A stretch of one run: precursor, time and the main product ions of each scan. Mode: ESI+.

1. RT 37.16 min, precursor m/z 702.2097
peak_mz  Relative intensity
149.0451  0.131
223.0647  0.425
226.9520  0.441
281.0537  0.174
285.0131  0.132
297.0836  0.192
298.0840  0.109
299.0628  0.339
300.0642  0.093
301.0623  0.087
355.0703  1.000
356.0711  0.325
357.0692  0.220
359.0290  0.352
361.0284  0.120
371.1026  0.470
372.1028  0.190
373.0927  0.113
429.0912  0.313
430.0900  0.180
431.0871  0.117
445.1214  0.094

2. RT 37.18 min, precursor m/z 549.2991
peak_mz  Relative intensity
149.0190  0.050
209.0463  0.058
233.1126  0.048
345.2422  0.053
351.1381  0.053
379.1716  1.000
380.1759  0.157
381.1746  0.098

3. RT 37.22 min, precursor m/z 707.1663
peak_mz  Relative intensity
223.0651  0.081
224.0675  0.041
226.9491  0.050
267.0010  0.032
283.0492  0.059
285.0094  0.061
297.0822  0.035
299.0721  0.043
300.0652  0.036
301.0584  0.055
342.0240  0.032
355.0707  0.135
356.0721  0.100
357.0664  0.053
359.0287  0.032
361.0249  0.052
362.0288  0.040
371.1043  0.045
373.1014  0.035
429.0885  0.034
431.0868  0.049
707.1685  1.000

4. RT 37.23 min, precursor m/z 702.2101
peak_mz  Relative intensity
149.0460  0.211
158.9630  0.139
223.0642  0.617
224.0635  0.146
226.9521  1.000
281.0526  0.237
285.0106  0.153
297.0835  0.302
299.0654  0.246
300.0612  0.141
301.0642  0.134
355.0707  0.962
356.0720  0.536
357.0683  0.354
359.0290  0.438
360.0334  0.206
362.9253  0.150
371.1007  0.572
372.1018  0.223
429.0887  0.361
430.0927  0.241
431.0865  0.165

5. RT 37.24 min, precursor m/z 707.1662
peak_mz  Relative intensity
223.0630  0.045
281.0497  0.041
285.0082  0.041
286.0135  0.036
299.0661  0.057
300.0624  0.044
355.0704  0.113
356.0720  0.188
357.0669  0.074
358.0659  0.068
359.0288  0.041
360.0309  0.056
360.0652  0.037
361.0308  0.039
371.1014  0.044
372.1026  0.057
373.0986  0.053
374.0907  0.046
430.0941  0.049
431.0828  0.097
565.5599  0.046
707.1696  1.000

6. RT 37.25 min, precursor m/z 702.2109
peak_mz  Relative intensity
149.0432  0.123
158.9641  0.113
223.0642  0.413
224.0636  0.141
225.0475  0.128
226.9515  0.743
281.0550  0.132
285.0140  0.126
294.9388  0.111
297.0830  0.257
299.0621  0.268
300.0627  0.165
355.0698  1.000
356.0706  0.395
357.0659  0.110
359.0299  0.336
360.0304  0.120
371.1025  0.462
372.0992  0.134
373.0935  0.123
429.0876  0.354
430.0930  0.131

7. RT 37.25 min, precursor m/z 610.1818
peak_mz  Relative intensity
135.0025  0.062
149.0462  0.167
167.0559  0.064
200.9550  0.116
221.0852  0.200
223.0813  0.068
239.0955  0.280
240.0942  0.108
268.9754  0.102
281.0489  0.207
285.0142  0.191
287.0045  0.059
299.0629  0.427
300.0616  0.141
301.0635  0.061
355.0702  1.000
356.0743  0.538
357.0701  0.189
400.9880  0.080
415.0416  0.165
416.0420  0.082
418.9990  0.061

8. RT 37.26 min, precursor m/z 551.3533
peak_mz  Relative intensity
142.9427  0.061
166.0855  0.061
194.0648  0.087
221.1530  0.068
252.1212  0.061
277.1434  0.065
309.8879  0.061
345.0659  0.071
345.2383  0.097
351.1385  0.100
352.1378  0.055
379.1712  0.165
380.1720  0.091
436.2391  0.065
534.4091  0.065
551.3552  1.000

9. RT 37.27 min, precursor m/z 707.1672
peak_mz  Relative intensity
223.0626  0.095
224.0633  0.059
226.9500  0.068
281.0507  0.053
282.0482  0.024
286.0114  0.024
299.0636  0.038
300.0618  0.049
344.0137  0.026
355.0724  0.062
356.0738  0.123
357.0667  0.129
358.0696  0.038
361.0308  0.048
362.0275  0.030
371.1022  0.055
373.1004  0.035
375.0935  0.026
429.0905  0.030
430.0931  0.023
431.0826  0.055
707.1679  1.000

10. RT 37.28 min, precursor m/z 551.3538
peak_mz  Relative intensity
142.9378  0.068
149.0980  0.071
158.8049  0.059
158.9644  0.102
217.0764  0.062
255.2754  0.065
267.1132  0.065
302.9890  0.065
345.2366  0.121
351.1420  0.099
379.1676  0.090
380.1808  0.047
481.2596  0.059
504.2339  0.075
548.4224  0.071
551.3551  1.000

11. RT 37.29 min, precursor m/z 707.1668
peak_mz  Relative intensity
223.0641  0.126
225.0592  0.076
226.9514  0.080
285.0090  0.039
297.0875  0.052
298.0913  0.039
299.0657  0.053
300.0706  0.062
301.0582  0.040
303.0170  0.039
355.0700  0.138
356.0706  0.096
357.0688  0.152
358.0755  0.044
359.0604  0.036
360.0270  0.065
361.0349  0.084
371.1013  0.073
373.1015  0.093
430.0926  0.072
431.0916  0.040
707.1684  1.000

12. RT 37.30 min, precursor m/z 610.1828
peak_mz  Relative intensity
147.0680  0.079
149.0456  0.185
167.0561  0.120
200.9537  0.120
221.0844  0.203
222.0870  0.138
225.0422  0.108
239.0952  0.405
270.9837  0.098
281.0513  0.126
285.0102  0.279
286.0087  0.094
299.0638  0.608
300.0648  0.222
355.0713  1.000
356.0708  0.508
357.0681  0.191
400.9920  0.096
415.0397  0.219
416.0369  0.098
418.9973  0.173
489.0613  0.081

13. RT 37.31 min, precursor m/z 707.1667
peak_mz  Relative intensity
223.0650  0.099
224.0640  0.037
225.0619  0.030
226.9548  0.069
282.0573  0.033
297.0822  0.055
299.0613  0.074
300.0677  0.045
301.0634  0.054
302.0611  0.028
355.0755  0.074
356.0689  0.103
357.0684  0.212
358.0735  0.033
371.1066  0.041
372.0998  0.039
373.0931  0.104
429.0860  0.042
430.0919  0.037
431.0837  0.035
565.5557  0.029
707.1683  1.000

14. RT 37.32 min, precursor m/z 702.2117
peak_mz  Relative intensity
149.0449  0.125
158.9636  0.147
223.0648  0.477
224.0644  0.164
226.9516  1.000
281.0536  0.118
294.9409  0.212
298.0843  0.160
299.0633  0.390
300.0620  0.195
355.0703  0.765
356.0728  0.432
357.0710  0.193
359.0287  0.496
360.0266  0.143
362.9260  0.164
371.1021  0.434
372.1004  0.160
373.0988  0.203
429.0881  0.485
430.0884  0.139
431.0871  0.131

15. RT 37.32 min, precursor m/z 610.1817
peak_mz  Relative intensity
147.0654  0.146
149.0450  0.126
200.9490  0.114
221.0842  0.150
222.0866  0.077
239.0954  0.405
240.0980  0.079
266.9977  0.208
281.0514  0.154
285.0120  0.246
299.0637  0.328
300.0637  0.114
301.0610  0.086
355.0699  1.000
356.0709  0.285
357.0688  0.225
358.0659  0.092
373.0779  0.099
400.9886  0.116
401.9841  0.111
415.0313  0.128
418.9972  0.154

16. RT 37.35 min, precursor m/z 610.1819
peak_mz  Relative intensity
135.0025  0.117
147.0649  0.125
149.0450  0.238
151.0418  0.081
167.0540  0.085
200.9541  0.147
221.0852  0.236
239.0960  0.462
241.0930  0.113
267.0023  0.098
281.0504  0.119
285.0105  0.292
299.0635  0.534
300.0610  0.153
344.9750  0.123
355.0707  1.000
356.0711  0.368
357.0705  0.389
373.0815  0.149
400.9827  0.143
417.0381  0.087
418.9957  0.091

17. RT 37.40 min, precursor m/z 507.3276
peak_mz  Relative intensity
123.0194  0.056
179.0916  0.053
184.8854  0.051
437.2332  0.151
504.3141  0.056
505.2539  0.048
507.3297  1.000

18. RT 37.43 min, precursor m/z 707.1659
peak_mz  Relative intensity
223.0648  0.054
225.0665  0.047
226.9524  0.100
281.0458  0.029
297.0843  0.027
299.0630  0.039
300.0573  0.042
300.0715  0.033
341.0218  0.029
355.0712  0.074
357.0685  0.119
358.0694  0.057
359.0259  0.038
361.0239  0.055
362.0205  0.026
371.1013  0.051
373.1017  0.051
430.0868  0.040
431.0933  0.042
432.0933  0.027
563.5399  0.035
707.1697  1.000

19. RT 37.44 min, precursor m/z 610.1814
peak_mz  Relative intensity
135.0054  0.108
149.0446  0.115
167.0560  0.132
200.9534  0.140
221.0836  0.224
222.0871  0.089
239.0938  0.303
281.0493  0.148
283.2633  0.079
285.0120  0.155
299.0616  0.211
300.0628  0.153
301.0595  0.086
355.0716  1.000
356.0720  0.271
357.0672  0.160
373.0843  0.121
400.9845  0.102
415.0402  0.098
416.0426  0.060
419.9868  0.069
490.0545  0.063

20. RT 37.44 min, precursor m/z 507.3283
peak_mz  Relative intensity
204.1136  0.047
226.9537  0.031
371.1564  0.034
437.2421  0.043
507.3284  1.000

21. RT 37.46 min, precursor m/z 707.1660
peak_mz  Relative intensity
223.0640  0.040
224.0671  0.046
226.9521  0.172
228.9589  0.034
281.0496  0.035
282.0606  0.040
286.0104  0.032
300.0656  0.059
301.0623  0.036
355.0732  0.078
356.0723  0.041
357.0715  0.079
358.0693  0.040
359.0295  0.036
361.0244  0.071
371.1033  0.040
372.1016  0.054
373.0978  0.037
430.0891  0.043
431.0882  0.037
563.5385  0.059
707.1672  1.000

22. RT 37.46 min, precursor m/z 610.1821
peak_mz  Relative intensity
149.0461  0.134
167.0586  0.155
200.9495  0.100
221.0845  0.240
225.0437  0.083
239.0956  0.524
240.0952  0.170
241.0905  0.085
267.0001  0.112
281.0532  0.241
285.0088  0.167
286.0126  0.092
299.0617  0.384
300.0739  0.107
344.9807  0.129
355.0704  1.000
356.0695  0.439
357.0698  0.218
400.9794  0.097
415.0414  0.133
416.0361  0.094
418.9986  0.087

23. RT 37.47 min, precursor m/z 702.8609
peak_mz  Relative intensity
149.0445  0.135
158.9628  0.199
223.0648  0.434
225.0630  0.199
226.9525  1.000
281.0541  0.137
294.9384  0.114
297.0810  0.165
299.0651  0.175
300.0615  0.149
341.0201  0.149
355.0702  0.998
356.0689  0.271
359.0278  0.275
360.0277  0.108
362.9296  0.195
371.1014  0.504
372.0998  0.120
373.0999  0.114
429.0906  0.237
430.0905  0.183
431.0862  0.125

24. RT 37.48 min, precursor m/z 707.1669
peak_mz  Relative intensity
127.1481  0.033
147.0633  0.031
223.0636  0.052
224.0713  0.064
226.9535  0.078
298.0888  0.059
299.0646  0.069
300.0637  0.086
343.0153  0.035
355.0698  0.102
356.0739  0.080
357.0710  0.117
358.0737  0.073
359.0304  0.055
360.0304  0.073
361.0291  0.032
371.1030  0.089
372.1018  0.055
430.0850  0.036
431.0884  0.055
705.5189  0.032
707.1672  1.000

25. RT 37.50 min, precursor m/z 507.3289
peak_mz  Relative intensity
121.0209  0.058
129.9926  0.046
133.0844  0.046
156.0732  0.046
183.1001  0.046
238.0894  0.046
371.1642  0.036
376.2030  0.046
437.2401  0.043
450.2752  0.055
507.3305  1.000

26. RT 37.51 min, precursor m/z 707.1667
peak_mz  Relative intensity
135.0068  0.031
158.9632  0.051
207.0291  0.030
223.0620  0.091
224.0619  0.034
225.0643  0.045
226.9492  0.051
283.0464  0.040
299.0690  0.045
307.7883  0.033
341.0240  0.036
355.0725  0.075
356.0676  0.087
357.0692  0.091
358.0695  0.040
359.0248  0.059
361.0262  0.039
362.9239  0.050
372.0938  0.051
429.0879  0.053
431.0935  0.130
707.1705  1.000

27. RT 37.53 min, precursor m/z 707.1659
peak_mz  Relative intensity
223.0650  0.063
224.0653  0.033
226.9516  0.116
227.0571  0.048
293.2059  0.035
294.9391  0.065
299.0623  0.082
300.0663  0.057
301.0591  0.055
355.0713  0.098
356.0732  0.174
357.0674  0.080
358.0682  0.051
359.0328  0.036
371.1100  0.047
374.0932  0.059
431.0922  0.037
563.5374  0.043
565.5497  0.061
566.5671  0.037
705.4006  0.040
707.1692  1.000

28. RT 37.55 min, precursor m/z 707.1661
peak_mz  Relative intensity
223.0627  0.109
226.9511  0.122
227.0417  0.042
282.0542  0.065
285.0120  0.042
287.0094  0.060
298.0862  0.039
299.0619  0.094
301.0604  0.091
355.0698  0.094
356.0747  0.039
357.0677  0.110
358.0616  0.091
360.0277  0.046
361.0318  0.073
362.9258  0.048
371.1026  0.052
429.0964  0.087
430.0837  0.045
431.0821  0.045
565.5724  0.049
707.1683  1.000

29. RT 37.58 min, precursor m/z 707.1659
peak_mz  Relative intensity
155.0118  0.039
223.0644  0.059
225.0650  0.051
226.9548  0.173
227.0346  0.060
283.0489  0.051
297.0862  0.040
300.0553  0.086
355.0732  0.085
356.0756  0.039
357.0647  0.100
357.1444  0.037
358.0732  0.066
359.0284  0.039
360.0305  0.039
361.0283  0.051
371.1041  0.071
372.1030  0.066
373.0996  0.049
431.0869  0.057
447.1172  0.039
707.1673  1.000

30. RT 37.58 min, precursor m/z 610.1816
peak_mz  Relative intensity
147.0655  0.143
167.0551  0.166
200.9531  0.096
221.0844  0.224
222.0864  0.139
239.0941  0.406
266.9994  0.094
281.0517  0.216
282.0523  0.102
283.2612  0.457
284.2658  0.100
285.0122  0.262
299.0626  0.260
300.0632  0.094
301.0567  0.123
355.0701  1.000
356.0714  0.460
357.0681  0.156
373.0828  0.189
400.9816  0.100
415.0397  0.114
418.9944  0.266

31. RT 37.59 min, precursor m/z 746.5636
peak_mz  Relative intensity
121.1084  0.042
184.0740  0.183
200.9527  0.052
226.9556  0.099
265.2540  0.069
267.2666  0.061
270.9774  0.097
339.2882  0.135
341.3033  0.052
605.5495  1.000
606.5536  0.272
607.5499  0.232

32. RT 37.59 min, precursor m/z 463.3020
peak_mz  Relative intensity
151.0053  0.047
156.0759  0.125
171.0679  0.040
183.0625  0.036
199.1005  0.028
215.0862  0.051
226.9545  0.057
243.1212  0.036
312.3325  0.036
394.2126  0.025
463.3048  1.000

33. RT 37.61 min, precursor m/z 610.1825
peak_mz  Relative intensity
147.0666  0.097
149.0448  0.259
167.0567  0.085
200.9538  0.128
221.0856  0.294
225.0430  0.118
239.0951  0.387
240.0965  0.145
281.0527  0.236
283.2632  0.362
285.0135  0.164
299.0633  0.358
300.0616  0.114
301.0600  0.093
344.9793  0.085
355.0688  1.000
356.0714  0.625
357.0692  0.259
415.0414  0.184
418.9952  0.147
420.0063  0.089
420.9935  0.079

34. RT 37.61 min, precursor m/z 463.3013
peak_mz  Relative intensity
127.0639  0.042
156.0768  0.031
158.9705  0.045
186.0908  0.042
199.0968  0.045
201.1051  0.056
226.9506  0.045
239.1492  0.049
377.2034  0.036
460.3305  0.042
463.3030  1.000

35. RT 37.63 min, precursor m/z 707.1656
peak_mz  Relative intensity
158.9670  0.055
198.9903  0.057
223.0646  0.130
224.0653  0.069
226.9537  0.079
285.0107  0.075
301.0641  0.053
302.0592  0.047
313.2294  0.047
336.9261  0.065
341.0262  0.049
355.0712  0.171
357.0656  0.146
358.0670  0.093
362.9209  0.055
372.1057  0.069
373.1032  0.185
431.0868  0.049
445.1317  0.055
563.5500  0.100
564.5413  0.138
707.1686  1.000

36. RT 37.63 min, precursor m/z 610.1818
peak_mz  Relative intensity
147.0648  0.079
149.0435  0.136
221.0834  0.208
222.0869  0.055
239.0948  0.287
241.0929  0.100
266.9994  0.060
281.0493  0.143
283.2618  0.282
284.2664  0.095
285.0121  0.166
287.0097  0.065
299.0644  0.222
300.0660  0.133
301.0607  0.067
344.9782  0.062
355.0703  1.000
356.0717  0.292
357.0673  0.137
400.9854  0.095
415.0319  0.146
418.9963  0.099

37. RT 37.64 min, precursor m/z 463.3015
peak_mz  Relative intensity
112.0482  0.060
157.0867  0.067
158.9667  0.102
159.9699  0.070
170.0942  0.073
184.1025  0.063
186.0862  0.070
299.0560  0.041
301.0958  0.060
337.1608  0.130
393.2028  0.070
460.3286  0.041
463.3032  1.000

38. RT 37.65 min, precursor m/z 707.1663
peak_mz  Relative intensity
149.0473  0.079
158.9653  0.097
193.1604  0.052
223.0678  0.068
224.0661  0.115
225.0610  0.100
226.9525  0.192
297.0824  0.072
299.0656  0.070
355.0738  0.091
356.0726  0.061
357.0688  0.140
358.0731  0.131
360.0316  0.061
361.0182  0.086
363.9330  0.081
372.1078  0.097
373.1024  0.084
430.0922  0.077
431.0937  0.077
563.5424  0.093
707.1700  1.000

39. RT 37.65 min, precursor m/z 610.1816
peak_mz  Relative intensity
149.0466  0.165
167.0541  0.071
221.0859  0.263
225.0435  0.105
239.0955  0.337
255.2361  0.088
266.9967  0.137
281.0504  0.109
283.2637  0.362
284.2651  0.072
285.0091  0.169
299.0628  0.213
300.0662  0.109
301.0667  0.105
311.2948  0.089
355.0715  1.000
356.0746  0.243
357.0677  0.219
373.0771  0.079
415.0370  0.083
418.9989  0.099
419.9950  0.074

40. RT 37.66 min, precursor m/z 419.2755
peak_mz  Relative intensity
111.0403  0.059
127.0372  0.059
142.0564  0.050
144.0672  0.071
146.9839  0.195
177.0914  0.059
199.0914  0.059
221.0517  0.040
232.1051  0.059
293.1381  0.133
293.1650  0.068
313.1944  0.068
321.1427  0.062
333.1711  0.050
339.2441  0.059
417.2923  0.062
419.2781  1.000

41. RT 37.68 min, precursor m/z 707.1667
peak_mz  Relative intensity
223.0672  0.115
226.9513  0.220
228.9546  0.094
298.1020  0.059
300.0627  0.066
355.0759  0.141
356.0760  0.073
357.0636  0.208
358.0721  0.068
360.0296  0.063
361.0281  0.068
371.1061  0.094
373.1025  0.103
374.0983  0.089
375.0857  0.077
430.0946  0.075
431.1014  0.070
563.5519  0.063
564.5053  0.059
565.5590  0.063
566.5594  0.059
707.1703  1.000

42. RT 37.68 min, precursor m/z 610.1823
peak_mz  Relative intensity
147.0666  0.165
149.0452  0.161
167.0580  0.112
200.9548  0.074
221.0848  0.125
239.0953  0.207
240.0963  0.080
241.0933  0.067
281.0500  0.218
283.2638  0.364
284.2669  0.125
285.0089  0.196
286.0138  0.095
299.0630  0.352
355.0712  1.000
356.0724  0.427
357.0693  0.151
358.0690  0.072
373.0814  0.079
400.9884  0.143
415.0412  0.077
418.9954  0.095

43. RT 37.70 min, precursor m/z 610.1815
peak_mz  Relative intensity
135.0040  0.141
147.0647  0.095
149.0470  0.102
167.0555  0.137
221.0856  0.292
222.0838  0.176
223.0804  0.099
225.0424  0.113
226.9503  0.104
239.0966  0.139
281.0510  0.128
283.2652  0.292
285.0113  0.252
299.0613  0.415
301.0600  0.144
355.0709  1.000
356.0696  0.303
357.0693  0.208
373.0838  0.110
400.9851  0.091
415.0384  0.099
418.9953  0.155

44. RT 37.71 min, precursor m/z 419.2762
peak_mz  Relative intensity
142.0622  0.066
146.9798  0.158
151.9745  0.058
155.0639  0.069
171.0639  0.049
184.0716  0.066
221.0468  0.127
293.1335  0.092
321.1439  0.075
349.1817  0.055
419.2772  1.000

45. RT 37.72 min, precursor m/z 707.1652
peak_mz  Relative intensity
111.1155  0.062
158.9642  0.126
223.0619  0.145
226.9501  0.253
227.0374  0.067
228.9547  0.078
253.2873  0.062
272.2593  0.062
285.0059  0.081
301.0621  0.075
355.0700  0.075
356.0741  0.137
357.0718  0.153
362.9299  0.083
371.0997  0.081
372.1066  0.075
429.0966  0.078
430.0911  0.078
430.9020  0.094
447.1147  0.070
564.5483  0.073
707.1678  1.000

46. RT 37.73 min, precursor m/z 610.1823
peak_mz  Relative intensity
147.0647  0.122
149.0441  0.129
150.0481  0.105
167.0554  0.131
200.9548  0.149
221.0852  0.258
239.0961  0.469
241.0965  0.093
266.9987  0.142
281.0551  0.120
283.2635  0.189
284.2703  0.093
285.0097  0.164
299.0616  0.311
300.0639  0.116
301.0615  0.118
355.0713  1.000
356.0666  0.336
357.0692  0.260
373.0810  0.085
415.0379  0.176
419.0018  0.125

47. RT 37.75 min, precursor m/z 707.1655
peak_mz  Relative intensity
158.9615  0.080
223.0646  0.077
226.9514  0.227
267.0058  0.084
297.0908  0.077
300.0576  0.108
345.0174  0.077
355.0666  0.094
356.0736  0.136
357.0685  0.304
359.0220  0.084
360.0302  0.094
372.1042  0.080
373.0940  0.143
417.0516  0.077
418.0267  0.087
430.0879  0.171
431.0856  0.140
563.5622  0.077
564.5510  0.126
565.5366  0.087
707.1647  1.000

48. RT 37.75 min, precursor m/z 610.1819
peak_mz  Relative intensity
147.0632  0.104
149.0437  0.159
167.0571  0.177
200.9522  0.113
221.0808  0.173
223.0784  0.083
239.0938  0.394
240.0982  0.108
281.0499  0.267
283.2654  0.196
285.0128  0.189
299.0596  0.364
300.0625  0.136
301.0590  0.117
355.0706  1.000
356.0716  0.367
357.0684  0.254
358.0639  0.083
400.9820  0.080
415.0357  0.194
416.0305  0.083
418.9935  0.106

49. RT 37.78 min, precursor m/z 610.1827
peak_mz  Relative intensity
135.0093  0.092
149.0454  0.162
167.0562  0.058
221.0847  0.168
222.0875  0.092
225.0432  0.098
239.0949  0.263
240.0961  0.080
266.9937  0.107
281.0518  0.167
283.2638  0.121
285.0108  0.317
299.0599  0.299
300.0630  0.098
301.0625  0.078
355.0702  1.000
356.0697  0.340
357.0665  0.208
358.0687  0.106
373.0785  0.070
415.0369  0.081
418.9941  0.063

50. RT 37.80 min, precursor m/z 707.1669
peak_mz  Relative intensity
151.1472  0.096
154.1343  0.092
158.9700  0.239
223.0658  0.188
225.2348  0.100
226.9497  0.226
227.9598  0.109
280.2806  0.092
301.0640  0.188
355.0736  0.356
361.0239  0.125
362.9302  0.209
371.1017  0.109
373.1057  0.138
431.0923  0.176
496.3275  0.100
563.5442  0.096
564.5386  0.117
565.5575  0.109
566.5596  0.096
693.4583  0.100
707.1697  1.000

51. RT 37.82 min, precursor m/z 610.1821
peak_mz  Relative intensity
135.0032  0.109
147.0690  0.094
149.0464  0.142
167.0555  0.120
200.9530  0.203
221.0847  0.259
222.0861  0.073
225.0397  0.071
239.0955  0.408
240.0955  0.122
267.0026  0.125
281.0543  0.120
285.0140  0.207
299.0603  0.234
355.0718  1.000
356.0742  0.321
357.0726  0.411
373.0814  0.146
400.9853  0.094
416.0404  0.102
418.9938  0.125
421.0000  0.069

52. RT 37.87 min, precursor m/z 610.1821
peak_mz  Relative intensity
149.0460  0.250
167.0575  0.120
200.9543  0.076
221.0835  0.315
239.0955  0.608
240.0940  0.142
281.0496  0.123
283.2683  0.088
285.0101  0.173
299.0615  0.355
301.0609  0.079
303.0143  0.092
344.9732  0.120
355.0700  1.000
356.0699  0.510
357.0679  0.317
358.0709  0.109
360.0189  0.081
373.0805  0.096
415.0341  0.147
418.9953  0.192
419.9926  0.088

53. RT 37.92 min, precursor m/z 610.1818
peak_mz  Relative intensity
147.0665  0.072
149.0456  0.064
167.0560  0.095
200.9506  0.084
221.0862  0.199
222.0869  0.086
225.0415  0.104
239.0955  0.293
241.0937  0.066
266.9992  0.089
270.9769  0.076
281.0489  0.139
285.0087  0.170
286.0132  0.093
299.0637  0.283
300.0606  0.142
355.0708  1.000
356.0706  0.326
357.0671  0.196
416.0349  0.093
418.9928  0.095
419.9975  0.073

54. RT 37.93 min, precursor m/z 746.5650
peak_mz  Relative intensity
125.1302  0.061
142.0335  0.084
155.0191  0.058
158.9628  0.061
176.7895  0.066
184.0744  0.150
200.9532  0.076
216.0687  0.066
226.9487  0.112
229.1364  0.071
270.9819  0.074
308.2955  0.340
310.3025  0.076
336.9276  0.112
339.2866  0.155
340.2924  0.063
405.9197  0.058
482.3389  0.099
605.5485  1.000
606.5548  0.571
607.5579  0.145
608.5638  0.079

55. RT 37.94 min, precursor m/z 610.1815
peak_mz  Relative intensity
149.0459  0.129
165.0771  0.074
167.0562  0.133
200.9528  0.185
221.0842  0.234
225.0466  0.094
239.0960  0.486
240.0967  0.081
267.0003  0.066
281.0519  0.122
285.0089  0.196
299.0614  0.242
300.0667  0.077
355.0696  1.000
356.0699  0.494
357.0673  0.295
359.0311  0.096
371.1048  0.071
373.0760  0.104
415.0368  0.073
418.9949  0.100
489.0556  0.084

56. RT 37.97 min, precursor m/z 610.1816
peak_mz  Relative intensity
147.0653  0.067
149.0443  0.155
150.0433  0.084
167.0573  0.193
200.9508  0.112
221.0849  0.249
226.9514  0.059
239.0938  0.346
240.0974  0.128
270.9838  0.067
281.0521  0.211
285.0108  0.131
299.0641  0.277
300.0616  0.125
355.0705  1.000
356.0724  0.424
357.0680  0.225
415.0341  0.064
416.0445  0.074
417.0368  0.073
418.9965  0.108
421.0031  0.093

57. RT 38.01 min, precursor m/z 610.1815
peak_mz  Relative intensity
147.0661  0.141
149.0448  0.231
167.0556  0.098
168.0592  0.092
200.9508  0.092
221.0847  0.254
239.0956  0.370
240.0920  0.208
241.0960  0.091
281.0529  0.108
283.2597  0.104
285.0099  0.241
299.0615  0.281
300.0597  0.181
355.0701  1.000
356.0681  0.428
357.0711  0.337
373.0775  0.102
374.0779  0.089
415.0351  0.150
416.0402  0.114
417.0256  0.104

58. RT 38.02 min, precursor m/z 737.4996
peak_mz  Relative intensity
111.1176  0.064
129.9943  0.055
133.0848  0.064
158.9668  0.131
166.0880  0.070
177.1010  0.070
178.1192  0.058
213.2354  0.067
226.9517  0.253
257.2617  0.064
260.9520  0.058
265.9546  0.096
294.9407  0.108
316.1673  0.058
362.9336  0.041
430.9081  0.166
437.3027  0.058
469.9272  0.058
498.8938  0.049
666.5687  0.058
735.4872  0.052
737.4984  1.000

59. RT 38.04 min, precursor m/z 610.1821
peak_mz  Relative intensity
147.0657  0.098
148.0656  0.091
149.0441  0.170
167.0555  0.096
221.0865  0.300
239.0960  0.465
240.0953  0.106
267.0012  0.113
270.9815  0.089
281.0488  0.147
285.0095  0.223
299.0635  0.261
300.0588  0.142
301.0601  0.137
355.0712  1.000
356.0701  0.545
357.0655  0.235
373.0809  0.101
415.0359  0.118
416.0374  0.087
419.9923  0.123
489.0508  0.132

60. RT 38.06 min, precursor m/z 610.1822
peak_mz  Relative intensity
135.0028  0.090
147.0670  0.122
167.0553  0.166
200.9535  0.149
221.0834  0.224
226.9538  0.104
239.0958  0.537
240.0951  0.098
241.1003  0.156
281.0500  0.126
285.0100  0.326
286.0130  0.119
299.0630  0.305
344.9751  0.104
355.0708  1.000
356.0692  0.318
357.0711  0.198
359.0305  0.113
373.0826  0.085
418.9936  0.166
489.0546  0.119
491.0555  0.100

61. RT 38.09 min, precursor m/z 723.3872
peak_mz  Relative intensity
117.0898  0.060
158.9602  0.054
173.0973  0.060
178.0663  0.075
226.9507  0.212
245.0957  0.072
251.0504  0.104
282.2780  0.057
291.2342  0.060
337.9341  0.072
380.9463  0.057
426.2881  0.069
521.2170  0.057
525.1282  0.060
525.2268  1.000
526.2312  0.224
527.2263  0.090
553.2578  0.355
554.2620  0.158
721.4659  0.057
721.6098  0.057
723.3925  0.510

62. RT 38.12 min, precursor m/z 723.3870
peak_mz  Relative intensity
164.0112  0.065
184.0807  0.068
191.0737  0.068
226.9539  0.090
251.0550  0.133
270.9801  0.068
323.1742  0.079
337.1081  0.068
404.9070  0.082
421.2313  0.050
466.9535  0.068
525.2291  1.000
526.2324  0.308
527.2261  0.068
528.2333  0.054
539.2509  0.072
553.2585  0.369
554.2608  0.115
555.2491  0.054
579.5485  0.054
685.4160  0.176
723.3869  0.613

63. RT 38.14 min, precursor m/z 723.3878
peak_mz  Relative intensity
176.9754  0.053
226.9583  0.068
251.0520  0.073
257.0672  0.058
270.9748  0.053
308.2973  0.048
310.3150  0.050
362.9182  0.081
413.2680  0.076
525.2291  1.000
525.3101  0.050
526.2316  0.202
527.2388  0.045
543.2152  0.055
553.2586  0.305
554.2615  0.060
556.3484  0.065
579.5324  0.045
582.4183  0.050
626.7897  0.048
685.4294  0.088
723.3874  0.630

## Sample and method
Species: Pseudomonas aeruginosa
Instrument: maXis
Preparation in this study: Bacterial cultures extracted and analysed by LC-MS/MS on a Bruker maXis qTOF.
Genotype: phzF2 transposon insertion mutant
Strain: PAO1 phzF2 transposon mutant
Data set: Paeruginosa PAO1 - PhzF2 metabolomics
Accession: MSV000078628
